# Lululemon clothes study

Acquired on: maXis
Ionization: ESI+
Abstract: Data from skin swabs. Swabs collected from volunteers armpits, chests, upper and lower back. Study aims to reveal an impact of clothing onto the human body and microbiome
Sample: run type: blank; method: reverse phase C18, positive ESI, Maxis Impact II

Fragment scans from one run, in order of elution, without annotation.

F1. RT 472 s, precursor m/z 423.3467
- 423.3423 (10000)
- 421.3360 (1364)
- 421.2216 (1727)
- 407.3659 (2910)
- 403.3858 (1273)
- 391.2513 (1818)
- 329.1936 (2363)
- 323.3125 (1545)
- 242.1997 (1545)
- 185.1114 (2181)
- 121.0864 (2181)
- 105.0699 (2273)

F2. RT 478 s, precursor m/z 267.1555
- 267.1516 (10000)
- 228.2219 (1848)
- 217.9018 (1177)
- 139.9908 (2101)

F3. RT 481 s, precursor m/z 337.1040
- 337.1037 (10000)
- 335.2002 (2037)
- 335.1747 (1666)
- 200.8745 (2407)
- 197.0990 (2407)
- 117.9621 (2130)
- 109.1047 (2871)

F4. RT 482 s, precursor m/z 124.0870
- 124.0869 (10000)
- 124.0273 (2627)

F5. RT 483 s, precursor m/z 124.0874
- 124.1225 (2585)
- 124.0860 (10000)
- 124.0515 (2759)
- 124.0316 (1982)

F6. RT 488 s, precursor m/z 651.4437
- 651.4442 (10000)
- 649.4810 (875)
- 649.4314 (2333)
- 635.4428 (1083)
- 597.4589 (958)
- 595.3481 (833)
- 535.3195 (958)
- 507.3800 (875)
- 505.3456 (875)
- 491.3333 (875)
- 483.2971 (1208)
- 478.3626 (1000)
- 455.3820 (917)
- 396.2065 (875)
- 395.2056 (1833)
- 393.2168 (1166)
- 386.2841 (1125)
- 382.2204 (1042)
- 369.2467 (833)
- 357.2156 (1542)
- 338.1092 (917)
- 337.1103 (917)
- 311.2664 (917)
- 275.1640 (917)
- 267.2603 (833)
- 266.1415 (833)
- 263.1577 (1083)
- 227.1763 (875)
- 203.0199 (917)
- 197.0936 (1125)
- 189.1130 (1125)
- 189.0719 (917)
- 126.0985 (1250)
- 115.0753 (1333)
- 97.0613 (1166)
- 82.9441 (875)

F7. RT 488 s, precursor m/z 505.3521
- 503.3432 (10000)
- 502.3416 (5098)
- 458.1230 (3530)
- 447.2170 (3921)
- 438.3334 (3530)
- 427.2224 (3333)
- 415.1780 (5488)
- 393.9661 (5293)
- 371.6730 (5884)
- 370.3381 (4509)
- 357.2570 (4314)
- 331.0425 (5688)
- 318.2726 (5884)
- 313.2722 (5293)
- 302.1914 (5688)
- 265.1775 (3921)
- 261.1715 (5488)
- 239.1073 (4707)
- 226.1749 (4902)
- 223.1333 (3921)
- 213.1134 (4509)
- 205.0909 (4119)
- 203.1249 (5884)
- 196.1693 (4119)
- 195.1081 (6665)
- 187.1028 (6665)
- 174.0562 (5488)
- 163.1428 (6470)
- 131.0846 (7256)
- 121.1018 (4509)
- 117.0933 (5293)
- 115.1114 (3726)
- 95.0860 (5293)

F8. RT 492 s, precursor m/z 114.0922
- 114.0922 (10000)
- 113.9354 (2340)

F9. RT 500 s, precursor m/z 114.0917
- 114.0905 (10000)
- 102.5176 (1829)
- 96.0809 (1943)

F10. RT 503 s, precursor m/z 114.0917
- 114.0913 (10000)
- 111.1569 (420)

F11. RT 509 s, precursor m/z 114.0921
- 114.0912 (10000)
- 96.0811 (1666)

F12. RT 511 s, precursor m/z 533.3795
- 533.3776 (10000)
- 531.3596 (2537)
- 451.3883 (1160)
- 450.3987 (435)
- 438.7719 (1377)
- 380.1136 (1087)
- 344.9402 (1884)
- 319.1867 (1377)
- 282.2825 (1884)
- 275.2569 (2174)
- 270.2937 (1449)
- 265.0708 (2174)
- 219.0238 (1594)
- 209.1235 (1884)
- 181.1501 (2102)
- 177.0856 (1884)
- 176.9320 (435)

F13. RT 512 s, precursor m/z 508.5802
- 508.5818 (10000)
- 506.5682 (1278)
- 506.4855 (1128)
- 506.3979 (1578)
- 493.4055 (1354)
- 493.1799 (1578)
- 492.5654 (2106)
- 492.3754 (1203)
- 471.3885 (1954)
- 439.3845 (2330)
- 429.2003 (1730)
- 399.8019 (2482)
- 304.0636 (1504)
- 270.3129 (2030)
- 267.1657 (2180)
- 259.0163 (827)
- 251.1288 (1804)
- 209.1145 (2030)
- 183.1764 (2556)
- 182.0891 (1730)
- 151.1104 (1428)

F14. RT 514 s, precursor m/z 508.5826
- 508.5846 (10000)
- 506.5233 (1658)
- 506.3888 (1543)
- 505.4168 (743)
- 493.6797 (571)
- 493.3877 (2400)
- 490.7901 (1086)
- 490.3402 (685)
- 489.7847 (1200)
- 489.3529 (1486)
- 486.8495 (1257)
- 482.7540 (1200)
- 474.7409 (1600)
- 376.2169 (1028)
- 375.2133 (1486)
- 346.2278 (1257)
- 331.1402 (1771)
- 294.0115 (857)
- 285.8700 (685)
- 271.3123 (1428)
- 267.1592 (1658)
- 256.2577 (1886)
- 251.1729 (1315)
- 227.1252 (1371)
- 200.8295 (1028)

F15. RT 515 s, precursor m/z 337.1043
- 337.1072 (10000)
- 335.2625 (1831)
- 335.2151 (1831)
- 335.1823 (3169)
- 321.2780 (986)
- 319.1897 (1760)
- 265.1806 (916)
- 230.1454 (1902)
- 111.1171 (1620)

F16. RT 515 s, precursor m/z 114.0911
- 114.0943 (10000)
- 104.9576 (1296)

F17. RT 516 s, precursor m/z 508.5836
- 508.5801 (10000)
- 506.3934 (1382)
- 506.2859 (1544)
- 505.5468 (1301)
- 505.4035 (2439)
- 492.5344 (1382)
- 473.2409 (1544)
- 465.4062 (1382)
- 415.8110 (1708)
- 307.1411 (1544)
- 297.1306 (1057)
- 284.2830 (1464)
- 283.0353 (1464)
- 270.3128 (2032)
- 209.0799 (1057)
- 195.1024 (1788)
- 185.0761 (1951)
- 170.9202 (1788)
- 167.1066 (1788)
- 163.0944 (1219)

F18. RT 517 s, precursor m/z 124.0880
- 124.1293 (456)
- 124.0873 (10000)
- 124.0406 (1228)
- 123.0936 (3613)

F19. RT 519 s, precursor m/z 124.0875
- 124.0873 (10000)
- 98.0608 (946)

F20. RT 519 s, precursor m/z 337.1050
- 337.1054 (10000)
- 335.3071 (833)
- 303.2037 (1099)
- 237.0061 (795)

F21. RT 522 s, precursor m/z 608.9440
- 608.9474 (10000)
- 607.4366 (3579)
- 607.3841 (3704)
- 606.6088 (3333)
- 605.4542 (3210)
- 597.9730 (3704)
- 596.4691 (3210)
- 481.3885 (3333)
- 447.2871 (3828)
- 405.3708 (3333)
- 359.2498 (4692)
- 348.2850 (3210)
- 347.2721 (3828)
- 337.0981 (3579)
- 330.2506 (3457)
- 309.2308 (3333)
- 289.2327 (4321)
- 249.2046 (3210)
- 233.1766 (3210)
- 231.1948 (4197)
- 175.1371 (3579)
- 173.1536 (8887)
- 135.1000 (3950)
- 118.0960 (4321)
- 117.0901 (3210)
- 115.1142 (8765)
- 115.0920 (3210)
- 81.0325 (7036)

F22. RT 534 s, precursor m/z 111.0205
- 107.0118 (10000)

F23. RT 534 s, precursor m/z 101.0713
- 101.0713 (10000)
- 100.0803 (2086)
- 100.0624 (2158)

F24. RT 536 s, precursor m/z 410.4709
- 410.4700 (10000)
- 330.8287 (974)
- 312.3177 (923)
- 309.2282 (1743)
- 293.1006 (1436)
- 290.0164 (1589)
- 286.1530 (1589)
- 241.1408 (1179)
- 235.0169 (1230)
- 217.1441 (1436)
- 191.0844 (1743)
- 190.8945 (923)
- 158.1903 (1077)

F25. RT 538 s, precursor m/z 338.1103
- 338.1110 (7054)
- 336.3460 (10000)
- 336.2839 (3823)
- 336.1707 (5000)
- 279.7812 (7936)
- 277.1724 (9113)
- 273.2476 (3234)
- 255.0379 (5000)
- 248.0108 (1764)
- 219.2000 (5882)
- 140.1180 (5291)

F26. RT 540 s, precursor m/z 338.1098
- 323.1864 (6968)
- 319.1819 (7879)
- 301.1945 (6060)
- 297.3086 (8181)
- 235.1599 (8790)
- 190.9106 (10000)
- 103.0807 (8790)

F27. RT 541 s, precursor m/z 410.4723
- 410.4760 (10000)
- 408.2363 (1461)
- 407.4078 (615)
- 391.3422 (1538)
- 388.8446 (1000)
- 387.9419 (1384)
- 377.2263 (1461)
- 374.2732 (769)
- 373.7841 (769)
- 347.1294 (1154)
- 319.3502 (1154)
- 271.1881 (1154)
- 270.1266 (1461)
- 257.0397 (1461)
- 186.2268 (2153)
- 131.0892 (1769)
- 130.9867 (461)
- 115.1138 (1923)
- 105.0680 (1923)

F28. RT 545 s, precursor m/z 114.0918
- 114.1092 (2291)
- 114.0904 (10000)
- 113.6167 (469)
- 113.1078 (1719)

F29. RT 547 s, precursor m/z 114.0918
- 114.0926 (10000)
- 95.9581 (294)

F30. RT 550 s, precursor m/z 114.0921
- 114.0928 (10000)
- 114.0733 (2328)
- 113.1119 (1982)
- 113.0716 (2069)
